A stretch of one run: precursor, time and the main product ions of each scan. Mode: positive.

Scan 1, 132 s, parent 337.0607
| Peak m/z | Relative |
| --- | --- |
| 132.063 | 8.1 |
| 138.124 | 7.4 |
| 146.071 | 4.8 |
| 175.101 | 21.3 |
| 178.155 | 4.1 |
| 203.125 | 100.0 |
| 204.048 | 70.6 |
| 217.126 | 61.4 |
| 221.137 | 13.9 |
| 233.135 | 18.8 |
| 247.121 | 89.1 |
| 275.145 | 7.0 |
| 279.141 | 60.9 |
| 291.124 | 15.1 |
| 293.167 | 10.9 |

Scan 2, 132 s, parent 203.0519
| Peak m/z | Relative |
| --- | --- |
| 83.045 | 13.5 |
| 102.113 | 5.3 |
| 115.153 | 4.9 |
| 116.045 | 51.3 |
| 133.107 | 14.9 |
| 143.037 | 100.0 |
| 150.020 | 5.7 |
| 157.198 | 7.2 |
| 158.106 | 44.9 |
| 159.076 | 27.8 |
| 160.066 | 7.9 |
| 165.980 | 5.1 |
| 171.207 | 7.2 |
| 172.162 | 79.5 |
| 175.153 | 18.8 |
| 185.117 | 33.9 |
| 186.139 | 4.4 |
| 188.069 | 7.1 |

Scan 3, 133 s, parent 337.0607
| Peak m/z | Relative |
| --- | --- |
| 132.054 | 8.2 |
| 138.083 | 7.4 |
| 146.071 | 4.6 |
| 175.060 | 22.1 |
| 203.074 | 100.0 |
| 204.003 | 71.4 |
| 217.077 | 65.4 |
| 221.060 | 12.4 |
| 233.088 | 19.6 |
| 247.080 | 92.3 |
| 275.148 | 6.1 |
| 279.106 | 63.8 |
| 291.112 | 13.9 |
| 293.119 | 11.5 |

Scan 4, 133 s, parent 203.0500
| Peak m/z | Relative |
| --- | --- |
| 118.114 | 19.9 |
| 119.117 | 5.9 |
| 133.088 | 30.0 |
| 143.079 | 100.0 |
| 146.077 | 10.2 |
| 147.143 | 4.3 |
| 157.177 | 11.0 |
| 158.048 | 82.4 |
| 159.130 | 34.7 |
| 160.136 | 12.5 |
| 161.180 | 31.2 |
| 167.215 | 11.8 |
| 172.073 | 60.0 |
| 175.169 | 29.9 |
| 185.013 | 76.3 |
| 185.862 | 17.4 |

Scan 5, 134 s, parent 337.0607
| Peak m/z | Relative |
| --- | --- |
| 132.096 | 8.1 |
| 138.127 | 7.2 |
| 146.185 | 4.4 |
| 175.116 | 23.3 |
| 203.139 | 100.0 |
| 204.058 | 71.2 |
| 217.140 | 63.6 |
| 221.144 | 12.3 |
| 233.147 | 21.6 |
| 247.172 | 93.0 |
| 275.150 | 7.0 |
| 279.188 | 67.0 |
| 291.152 | 14.2 |
| 293.199 | 11.4 |

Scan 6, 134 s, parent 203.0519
| Peak m/z | Relative |
| --- | --- |
| 86.056 | 6.7 |
| 113.051 | 5.8 |
| 116.133 | 38.9 |
| 118.153 | 14.1 |
| 126.120 | 9.7 |
| 130.132 | 19.2 |
| 131.096 | 7.2 |
| 133.012 | 16.3 |
| 143.043 | 100.0 |
| 146.089 | 4.9 |
| 147.181 | 10.9 |
| 158.165 | 52.0 |
| 159.054 | 31.0 |
| 160.158 | 31.9 |
| 161.106 | 7.8 |
| 167.016 | 4.9 |
| 171.136 | 9.8 |
| 172.148 | 68.7 |
| 175.010 | 25.8 |
| 185.118 | 92.6 |
| 186.119 | 10.0 |
| 188.237 | 20.2 |
| 194.130 | 8.6 |

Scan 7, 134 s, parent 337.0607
| Peak m/z | Relative |
| --- | --- |
| 132.033 | 7.7 |
| 138.068 | 6.7 |
| 146.039 | 4.0 |
| 175.068 | 23.8 |
| 178.053 | 4.9 |
| 203.084 | 100.0 |
| 204.017 | 70.8 |
| 217.077 | 65.2 |
| 221.095 | 11.4 |
| 233.091 | 19.2 |
| 247.109 | 93.2 |
| 275.157 | 5.8 |
| 279.122 | 62.3 |
| 291.107 | 18.0 |
| 293.127 | 11.5 |

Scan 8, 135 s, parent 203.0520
| Peak m/z | Relative |
| --- | --- |
| 100.115 | 12.9 |
| 114.090 | 5.9 |
| 116.096 | 23.0 |
| 125.148 | 4.9 |
| 130.113 | 6.4 |
| 131.113 | 7.2 |
| 133.179 | 37.3 |
| 143.064 | 48.8 |
| 146.137 | 6.3 |
| 150.182 | 9.5 |
| 157.123 | 16.2 |
| 159.126 | 25.4 |
| 159.996 | 15.2 |
| 167.121 | 10.1 |
| 172.163 | 100.0 |
| 175.128 | 21.7 |
| 184.030 | 5.8 |
| 185.132 | 88.8 |
| 188.142 | 8.1 |

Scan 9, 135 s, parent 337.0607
| Peak m/z | Relative |
| --- | --- |
| 132.006 | 7.3 |
| 138.078 | 6.5 |
| 146.058 | 4.1 |
| 175.082 | 22.7 |
| 203.087 | 100.0 |
| 204.028 | 68.5 |
| 217.061 | 63.6 |
| 221.095 | 12.9 |
| 233.097 | 21.1 |
| 247.099 | 90.4 |
| 275.139 | 6.9 |
| 279.129 | 62.8 |
| 291.158 | 15.7 |
| 293.128 | 11.9 |

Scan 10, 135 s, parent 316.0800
| Peak m/z | Relative |
| --- | --- |
| 124.159 | 5.6 |
| 136.164 | 19.0 |
| 138.159 | 34.9 |
| 154.104 | 22.5 |
| 156.099 | 15.9 |
| 163.164 | 8.2 |
| 168.115 | 8.0 |
| 181.120 | 13.2 |
| 183.050 | 16.4 |
| 195.123 | 16.9 |
| 199.085 | 5.5 |
| 207.125 | 8.7 |
| 211.136 | 29.7 |
| 212.125 | 5.3 |
| 213.155 | 8.5 |
| 225.155 | 14.1 |
| 239.133 | 100.0 |
| 240.108 | 7.8 |
| 253.179 | 31.7 |
| 255.230 | 10.1 |
| 256.260 | 43.9 |
| 258.130 | 23.3 |
| 271.139 | 32.4 |

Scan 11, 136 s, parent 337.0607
| Peak m/z | Relative |
| --- | --- |
| 132.068 | 6.2 |
| 138.076 | 7.2 |
| 146.062 | 4.4 |
| 175.076 | 22.3 |
| 203.122 | 100.0 |
| 204.038 | 69.9 |
| 217.084 | 61.3 |
| 221.127 | 11.0 |
| 233.102 | 20.9 |
| 247.117 | 94.9 |
| 275.152 | 6.7 |
| 279.139 | 62.8 |
| 291.121 | 13.1 |
| 293.158 | 12.6 |

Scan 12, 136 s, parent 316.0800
| Peak m/z | Relative |
| --- | --- |
| 136.178 | 17.5 |
| 138.172 | 33.2 |
| 154.123 | 24.7 |
| 156.128 | 16.8 |
| 163.176 | 8.9 |
| 168.136 | 7.2 |
| 183.033 | 14.0 |
| 195.129 | 17.7 |
| 199.103 | 4.6 |
| 207.184 | 8.5 |
| 211.105 | 27.7 |
| 212.110 | 4.4 |
| 213.138 | 8.9 |
| 225.170 | 16.0 |
| 239.166 | 100.0 |
| 240.109 | 7.6 |
| 253.162 | 30.6 |
| 255.180 | 9.5 |
| 256.257 | 40.1 |
| 258.134 | 24.0 |
| 271.150 | 30.7 |

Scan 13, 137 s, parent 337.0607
| Peak m/z | Relative |
| --- | --- |
| 132.057 | 7.0 |
| 138.179 | 6.8 |
| 146.074 | 4.1 |
| 175.090 | 22.1 |
| 203.114 | 100.0 |
| 204.047 | 66.1 |
| 217.088 | 64.6 |
| 221.106 | 11.0 |
| 233.106 | 19.0 |
| 247.142 | 92.2 |
| 275.133 | 7.4 |
| 279.144 | 64.1 |
| 291.098 | 14.8 |
| 293.167 | 12.9 |

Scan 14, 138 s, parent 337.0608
| Peak m/z | Relative |
| --- | --- |
| 132.039 | 7.9 |
| 138.124 | 6.9 |
| 175.089 | 22.6 |
| 178.027 | 4.5 |
| 203.111 | 100.0 |
| 204.030 | 69.9 |
| 217.088 | 65.3 |
| 221.096 | 10.5 |
| 233.095 | 19.9 |
| 247.100 | 90.4 |
| 275.132 | 6.3 |
| 279.134 | 57.0 |
| 291.096 | 16.6 |
| 293.156 | 12.0 |

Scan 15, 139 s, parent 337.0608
| Peak m/z | Relative |
| --- | --- |
| 132.071 | 8.7 |
| 138.110 | 7.4 |
| 175.081 | 24.5 |
| 178.074 | 4.0 |
| 203.103 | 100.0 |
| 204.028 | 71.0 |
| 217.095 | 66.9 |
| 221.105 | 12.3 |
| 233.086 | 22.1 |
| 247.139 | 93.9 |
| 275.108 | 7.2 |
| 279.150 | 61.0 |
| 291.074 | 14.7 |
| 293.159 | 11.4 |

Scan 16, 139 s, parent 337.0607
| Peak m/z | Relative |
| --- | --- |
| 132.012 | 7.0 |
| 138.069 | 7.3 |
| 146.027 | 4.4 |
| 160.020 | 4.0 |
| 175.051 | 24.7 |
| 203.061 | 100.0 |
| 204.000 | 71.9 |
| 217.066 | 65.7 |
| 221.043 | 10.9 |
| 233.067 | 19.2 |
| 235.069 | 4.1 |
| 247.081 | 94.1 |
| 275.043 | 6.0 |
| 279.094 | 66.6 |
| 291.114 | 14.4 |
| 293.117 | 12.6 |

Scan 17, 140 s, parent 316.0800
| Peak m/z | Relative |
| --- | --- |
| 136.161 | 16.6 |
| 138.160 | 31.3 |
| 154.125 | 21.3 |
| 156.116 | 17.9 |
| 163.180 | 8.6 |
| 166.158 | 4.0 |
| 168.131 | 8.1 |
| 181.208 | 11.2 |
| 183.070 | 11.6 |
| 195.108 | 19.1 |
| 199.083 | 5.0 |
| 207.105 | 8.4 |
| 211.131 | 30.2 |
| 212.138 | 4.0 |
| 213.140 | 8.5 |
| 225.170 | 14.2 |
| 239.147 | 100.0 |
| 240.122 | 7.0 |
| 253.171 | 32.5 |
| 255.194 | 8.5 |
| 256.234 | 40.1 |
| 258.146 | 22.8 |
| 271.143 | 32.1 |

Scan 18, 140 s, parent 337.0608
| Peak m/z | Relative |
| --- | --- |
| 132.044 | 7.6 |
| 138.092 | 6.6 |
| 175.080 | 23.7 |
| 178.068 | 4.1 |
| 203.097 | 100.0 |
| 204.038 | 69.3 |
| 217.105 | 66.8 |
| 221.119 | 11.1 |
| 233.087 | 21.4 |
| 235.112 | 4.1 |
| 247.131 | 94.0 |
| 275.150 | 6.5 |
| 279.157 | 64.3 |
| 291.124 | 16.6 |
| 293.180 | 12.3 |

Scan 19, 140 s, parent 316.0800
| Peak m/z | Relative |
| --- | --- |
| 136.150 | 16.4 |
| 138.165 | 31.6 |
| 154.111 | 23.4 |
| 156.130 | 17.2 |
| 163.196 | 8.9 |
| 166.155 | 4.4 |
| 168.088 | 7.4 |
| 183.050 | 14.9 |
| 195.097 | 17.9 |
| 199.077 | 4.2 |
| 207.086 | 9.0 |
| 211.091 | 30.4 |
| 213.129 | 9.6 |
| 225.113 | 17.1 |
| 239.113 | 100.0 |
| 240.086 | 8.5 |
| 253.160 | 30.9 |
| 255.166 | 9.5 |
| 256.192 | 36.5 |
| 258.136 | 25.2 |
| 271.115 | 33.4 |

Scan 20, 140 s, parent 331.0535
| Peak m/z | Relative |
| --- | --- |
| 225.068 | 12.2 |
| 269.116 | 28.4 |
| 287.116 | 100.0 |
| 287.762 | 4.8 |

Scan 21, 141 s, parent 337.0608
| Peak m/z | Relative |
| --- | --- |
| 132.059 | 7.6 |
| 138.101 | 6.3 |
| 146.061 | 4.0 |
| 175.063 | 23.3 |
| 178.102 | 5.3 |
| 203.115 | 100.0 |
| 204.030 | 66.0 |
| 217.086 | 65.0 |
| 221.081 | 10.0 |
| 233.105 | 19.6 |
| 247.140 | 94.1 |
| 275.141 | 6.7 |
| 279.154 | 65.4 |
| 291.128 | 14.3 |
| 293.155 | 12.1 |

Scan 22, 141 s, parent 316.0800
| Peak m/z | Relative |
| --- | --- |
| 138.177 | 30.7 |
| 154.181 | 20.9 |
| 156.164 | 16.6 |
| 163.212 | 8.2 |
| 168.152 | 7.9 |
| 183.114 | 8.4 |
| 195.136 | 18.1 |
| 199.081 | 4.7 |
| 207.127 | 8.2 |
| 211.140 | 30.9 |
| 213.179 | 8.1 |
| 225.160 | 14.7 |
| 239.161 | 100.0 |
| 253.185 | 31.7 |
| 255.233 | 9.6 |
| 256.247 | 38.0 |
| 258.156 | 12.2 |
| 271.159 | 33.0 |
| 297.160 | 4.3 |

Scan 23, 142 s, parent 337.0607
| Peak m/z | Relative |
| --- | --- |
| 132.076 | 7.4 |
| 138.096 | 6.3 |
| 146.079 | 4.4 |
| 175.091 | 21.8 |
| 203.113 | 100.0 |
| 204.040 | 75.4 |
| 217.091 | 69.0 |
| 221.109 | 11.9 |
| 233.113 | 19.7 |
| 247.130 | 94.1 |
| 275.186 | 8.1 |
| 279.157 | 64.4 |
| 291.132 | 14.9 |
| 293.195 | 12.7 |

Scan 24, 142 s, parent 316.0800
| Peak m/z | Relative |
| --- | --- |
| 154.139 | 22.4 |
| 156.172 | 16.1 |
| 163.197 | 8.0 |
| 168.159 | 7.5 |
| 183.153 | 8.2 |
| 195.149 | 17.7 |
| 207.183 | 8.0 |
| 211.150 | 29.3 |
| 213.163 | 8.0 |
| 225.196 | 14.8 |
| 239.196 | 100.0 |
| 240.172 | 4.8 |
| 253.226 | 29.5 |
| 255.227 | 8.2 |
| 258.152 | 14.7 |
| 271.177 | 32.2 |

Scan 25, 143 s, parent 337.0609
| Peak m/z | Relative |
| --- | --- |
| 132.053 | 8.2 |
| 138.082 | 6.9 |
| 146.050 | 4.6 |
| 175.070 | 22.6 |
| 203.084 | 100.0 |
| 204.016 | 73.3 |
| 217.075 | 68.1 |
| 221.091 | 12.8 |
| 233.067 | 19.6 |
| 247.110 | 92.4 |
| 275.125 | 7.0 |
| 279.112 | 61.5 |
| 291.111 | 16.7 |
| 293.142 | 11.3 |

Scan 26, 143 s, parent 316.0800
| Peak m/z | Relative |
| --- | --- |
| 136.166 | 18.2 |
| 138.153 | 33.4 |
| 154.117 | 23.2 |
| 156.123 | 17.1 |
| 163.165 | 9.0 |
| 166.132 | 4.1 |
| 168.087 | 7.2 |
| 181.178 | 13.3 |
| 183.061 | 11.5 |
| 195.120 | 19.7 |
| 199.093 | 4.7 |
| 207.094 | 9.1 |
| 211.115 | 30.4 |
| 213.132 | 9.6 |
| 225.141 | 14.8 |
| 239.146 | 100.0 |
| 240.094 | 8.0 |
| 253.190 | 32.8 |
| 255.162 | 9.4 |
| 256.279 | 43.9 |
| 258.123 | 20.3 |
| 271.126 | 34.3 |

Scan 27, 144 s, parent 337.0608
| Peak m/z | Relative |
| --- | --- |
| 132.051 | 7.6 |
| 138.101 | 6.5 |
| 146.035 | 4.6 |
| 175.073 | 23.3 |
| 177.989 | 4.6 |
| 203.106 | 100.0 |
| 204.026 | 68.1 |
| 217.073 | 63.9 |
| 221.088 | 11.2 |
| 233.076 | 20.6 |
| 247.078 | 94.8 |
| 275.124 | 6.1 |
| 279.120 | 61.9 |
| 291.094 | 14.2 |
| 293.129 | 10.8 |

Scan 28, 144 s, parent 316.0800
| Peak m/z | Relative |
| --- | --- |
| 154.178 | 25.0 |
| 156.163 | 16.6 |
| 181.200 | 11.6 |
| 183.090 | 10.3 |
| 195.143 | 19.8 |
| 199.147 | 4.9 |
| 207.173 | 9.3 |
| 211.170 | 31.0 |
| 213.164 | 8.9 |
| 225.203 | 15.9 |
| 239.176 | 100.0 |
| 240.149 | 6.6 |
| 253.205 | 32.6 |
| 255.195 | 9.3 |
| 258.208 | 17.5 |
| 271.161 | 31.7 |
| 297.175 | 5.1 |

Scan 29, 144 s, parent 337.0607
| Peak m/z | Relative |
| --- | --- |
| 132.055 | 7.4 |
| 138.110 | 7.6 |
| 146.080 | 4.6 |
| 175.090 | 22.9 |
| 178.063 | 4.8 |
| 203.121 | 100.0 |
| 204.050 | 70.8 |
| 217.111 | 67.2 |
| 221.126 | 13.1 |
| 233.129 | 21.0 |
| 247.132 | 96.5 |
| 275.161 | 6.9 |
| 279.145 | 63.8 |
| 291.126 | 14.8 |
| 293.157 | 11.8 |

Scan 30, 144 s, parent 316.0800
| Peak m/z | Relative |
| --- | --- |
| 124.142 | 4.4 |
| 136.143 | 18.9 |
| 138.154 | 35.6 |
| 154.113 | 23.0 |
| 156.104 | 18.6 |
| 163.139 | 9.8 |
| 168.116 | 8.0 |
| 183.057 | 12.5 |
| 195.082 | 17.8 |
| 199.069 | 5.2 |
| 207.109 | 9.1 |
| 211.116 | 30.1 |
| 213.118 | 9.4 |
| 225.131 | 16.4 |
| 239.124 | 100.0 |
| 240.200 | 6.9 |
| 253.158 | 30.6 |
| 255.169 | 11.3 |
| 256.274 | 44.4 |
| 258.125 | 21.2 |
| 271.133 | 31.2 |
| 297.148 | 4.2 |

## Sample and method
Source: Homo sapiens
Mass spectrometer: LTQ Orbitrap Velos (Thermo Scientific)
Preparation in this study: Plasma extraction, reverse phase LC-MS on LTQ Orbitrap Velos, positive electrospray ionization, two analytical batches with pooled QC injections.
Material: maternal plasma
Title: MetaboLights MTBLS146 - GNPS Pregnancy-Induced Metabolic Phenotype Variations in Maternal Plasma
